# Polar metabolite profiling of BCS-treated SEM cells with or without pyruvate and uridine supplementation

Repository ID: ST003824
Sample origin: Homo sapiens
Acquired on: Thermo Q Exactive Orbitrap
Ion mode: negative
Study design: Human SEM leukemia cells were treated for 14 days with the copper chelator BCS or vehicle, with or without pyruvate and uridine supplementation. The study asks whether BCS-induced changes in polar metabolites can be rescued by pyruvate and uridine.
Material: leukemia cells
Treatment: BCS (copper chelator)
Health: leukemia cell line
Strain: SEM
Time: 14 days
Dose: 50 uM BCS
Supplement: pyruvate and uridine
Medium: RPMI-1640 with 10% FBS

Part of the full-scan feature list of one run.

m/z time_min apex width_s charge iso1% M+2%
382.947 3.74 2.0e6 48 1 23 -
170.958 3.74 1.8e6 40 - - -
184.961 3.76 6.6e7 65 - - -
257.992 3.78 2.4e6 10 - - -
822.914 3.81 4.1e6 62 - - -
123.009 3.81 1.8e6 51 - - -
268.046 3.81 1.6e6 24 - - -
289.953 3.91 2.3e6 44 - - -
257.963 3.91 2.3e6 9 - - -
257.867 3.91 1.7e6 8 - - -
394.749 3.91 1.3e6 7 - - -
122.991 3.93 2.3e7 19 - - -
156.959 3.93 2.9e6 63 - - -
394.923 3.95 4.1e6 7 - - -
155.966 3.98 1.8e6 37 - - -
293.967 3.98 1.4e6 11 - - -
306.967 4.00 1.5e6 6 - - -
106.996 4.03 2.3e6 21 - - -
98.743 4.05 2.7e6 22 - - -
291.957 4.05 1.9e6 49 - - -
138.991 4.05 1.5e6 6 - - -
185.960 4.05 1.4e6 37 - - -
153.988 4.08 2.0e6 15 - - -
258.010 4.10 4.4e6 13 - - -
823.916 4.13 1.6e6 37 1 61 -
395.169 4.15 2.7e6 8 - - -
398.957 4.15 2.6e6 19 - - -
87.996 4.15 1.9e6 9 - - -
138.968 4.15 1.9e6 35 - - -
108.003 4.18 1.3e6 15 - - -
262.983 4.20 1.4e6 7 - - -
258.087 4.20 1.9e6 15 - - -
229.016 4.20 1.3e6 11 - - -
153.992 4.22 1.2e7 47 - - -
153.988 4.22 1.6e6 6 - - -
394.882 4.24 1.4e6 6 - - -
243.985 4.25 1.6e6 6 - - -
212.984 4.27 1.8e6 18 - - -
257.865 4.30 2.0e6 6 - - -
257.873 4.32 4.0e6 13 - - -
175.486 4.32 1.8e6 7 - - -
278.982 4.32 1.3e6 6 - - -
395.008 4.34 5.1e6 12 - - -
257.866 4.35 3.3e6 4 - - -
123.986 4.35 2.0e6 38 - - -
206.990 4.37 1.6e6 22 - - -
395.172 4.39 3.4e6 8 - - -
110.991 4.40 2.6e7 38 - - -
94.996 4.40 3.7e6 26 - - -
138.988 4.40 3.0e6 7 - - -
138.991 4.40 1.8e6 6 - - -
173.007 4.40 1.5e6 9 - - -
184.023 4.40 1.4e6 9 - - -
229.998 4.40 1.3e6 16 - - -
395.036 4.41 2.7e6 6 - - -
154.985 4.42 9.3e6 119 - - -
258.098 4.44 1.9e6 10 - - -
124.994 4.44 7.2e6 126 - - -
107.991 4.44 6.1e6 122 - - -
135.986 4.44 4.6e6 122 - - -
197.977 4.44 1.8e6 7 - - -
168.046 4.44 1.6e6 26 - - -
168.984 4.47 8.5e6 75 - - -
212.018 4.47 2.0e6 7 - - -
202.987 4.47 1.8e6 12 - - -
153.988 4.47 1.7e6 13 - - -
164.018 4.47 1.4e6 13 - - -
246.985 4.47 1.3e6 47 - - -
106.996 4.49 2.9e6 9 - - -
123.994 4.49 2.8e6 50 - - -
243.985 4.49 1.3e6 12 - - -
152.989 4.52 1.8e8 119 - - -
458.909 4.52 6.0e6 3 - - -
87.996 4.52 4.5e6 7 - - -
256.973 4.52 3.3e6 46 - - -
175.010 4.52 3.1e6 80 - - -
306.967 4.52 3.0e6 10 - - -
257.938 4.52 1.9e6 19 - - -
88.107 4.52 1.7e6 6 - - -
154.996 4.52 1.7e6 22 - - -
247.977 4.52 1.4e6 5 - - -
122.991 4.54 3.8e7 28 - - -
351.979 4.54 1.2e7 104 - - -
257.963 4.54 4.9e6 13 - - -
201.002 4.54 2.5e6 60 - - -
189.992 4.54 2.0e6 25 - - -
255.233 4.54 1.5e6 7 - - -
258.026 4.54 1.4e6 17 - - -
305.970 4.57 4.3e6 51 - - -
275.972 4.57 4.3e6 86 - - -
394.916 4.57 1.7e6 6 - - -
188.984 4.57 1.4e6 9 - - -
257.970 4.59 1.3e7 105 - - -
395.941 4.59 1.7e6 7 - - -
153.988 4.59 1.6e6 7 - - -
200.013 4.59 1.6e6 25 - - -
202.987 4.59 1.5e6 13 - - -
395.034 4.61 2.9e6 6 - - -
173.007 4.62 1.7e6 10 - - -
134.007 4.64 1.9e6 38 - - -
138.968 4.64 1.5e6 7 - - -
153.989 4.66 2.0e6 10 - - -
176.984 4.66 1.5e6 20 - - -
110.991 4.69 2.6e7 6 1 9 7
229.959 4.69 5.4e6 38 - - -
216.979 4.69 5.0e6 105 - - -
94.996 4.69 3.0e6 18 - - -
106.996 4.69 3.0e6 16 - - -
154.995 4.69 1.6e6 6 - - -
229.016 4.69 1.6e6 18 - - -
206.990 4.69 1.5e6 10 - - -
203.995 4.71 5.8e6 102 - - -
198.002 4.71 2.5e6 66 - - -
138.991 4.71 2.2e6 13 - - -
184.023 4.71 1.8e6 15 - - -
241.974 4.71 1.7e6 10 - - -
87.996 4.74 4.0e6 9 - - -
257.959 4.76 8.1e6 92 - - -
138.020 4.76 2.5e7 57 - - -
257.873 4.76 5.4e6 28 - - -
215.995 4.76 4.7e6 101 - - -
394.760 4.76 4.0e6 15 - - -
352.981 4.76 2.1e6 29 - - -
212.018 4.76 2.1e6 9 - - -
154.996 4.76 1.8e6 13 - - -
305.978 4.76 1.4e6 12 - - -
170.995 4.79 1.0e7 98 - - -
174.984 4.79 7.9e6 38 - - -
226.008 4.79 4.6e6 23 - - -
173.007 4.79 2.6e6 7 - - -
212.984 4.79 2.3e6 28 - - -
207.982 4.79 1.4e6 6 - - -
395.008 4.83 6.5e6 21 - - -
87.996 4.83 4.1e6 6 - - -
306.967 4.83 3.3e6 7 - - -
94.996 4.83 2.9e6 13 - - -
205.974 4.83 1.5e6 7 - - -
395.189 4.85 1.7e6 12 - - -
110.991 4.86 2.8e7 10 - - -
245.982 4.86 8.7e6 102 - - -
177.979 4.86 2.8e6 83 - - -
258.086 4.86 2.6e6 6 - - -
260.969 4.86 1.3e6 15 - - -
258.026 4.88 1.4e6 57 - - -
230.990 4.88 2.7e7 101 - - -
185.969 4.88 4.9e6 110 - - -
201.992 4.88 3.3e6 100 - - -
259.970 4.88 1.7e6 6 - - -
350.975 4.91 8.4e7 105 - - -
227.005 4.91 1.4e7 97 - - -
213.992 4.91 1.1e7 104 - - -
352.970 4.91 7.8e6 100 - - -
304.978 4.91 6.5e6 92 - - -
243.985 4.91 1.8e6 18 - - -
88.106 4.91 1.7e6 34 - - -
140.990 4.91 1.5e6 16 - - -
108.004 4.91 1.4e6 9 - - -
258.010 4.93 6.5e6 53 - - -
396.022 4.93 1.5e6 31 - - -
257.967 4.93 1.5e7 102 - - -
259.984 4.96 2.3e8 107 1 10 -
233.982 4.96 1.5e7 101 - - -
87.885 4.96 1.5e7 47 - - -
205.987 4.96 1.3e7 102 - - -
274.980 4.96 6.6e6 97 - - -
230.981 4.96 5.8e6 17 - - -
87.996 4.96 4.3e6 9 - - -
201.021 4.96 2.5e6 69 - - -
395.941 4.96 2.3e6 6 - - -
228.997 4.96 2.0e6 10 - - -
197.977 4.96 1.8e6 16 - - -
259.977 4.98 1.8e8 110 - - -
138.968 4.98 1.9e6 12 - - -
207.982 4.98 1.5e6 13 - - -
335.016 4.98 1.3e6 25 - - -
231.990 5.00 1.9e7 104 - - -
258.018 5.00 2.3e6 95 - - -
140.982 5.01 1.4e7 104 - - -
198.990 5.01 1.2e7 100 - - -
242.982 5.01 1.2e7 104 - - -
94.996 5.01 2.9e6 6 - - -
212.018 5.01 1.8e6 23 - - -
258.000 5.03 5.8e6 22 - - -
204.979 5.03 5.3e6 97 - - -
321.985 5.03 4.9e6 9 - - -
301.011 5.03 3.1e6 51 - - -
139.985 5.03 2.7e6 47 - - -
791.017 5.03 2.5e6 25 - - -
154.995 5.03 1.8e6 7 - - -
394.881 5.05 2.0e6 7 - - -
257.937 5.05 1.5e6 24 - - -
303.975 5.05 3.4e7 105 - - -
232.974 5.05 1.6e7 105 - - -
244.974 5.05 5.9e6 103 - - -
398.958 5.05 5.1e6 55 - - -
257.868 5.05 4.4e6 7 - - -
394.751 5.05 3.5e6 4 - - -
234.985 5.08 2.1e6 26 - - -
153.988 5.08 2.1e6 15 - - -
395.051 5.10 1.8e6 4 - - -
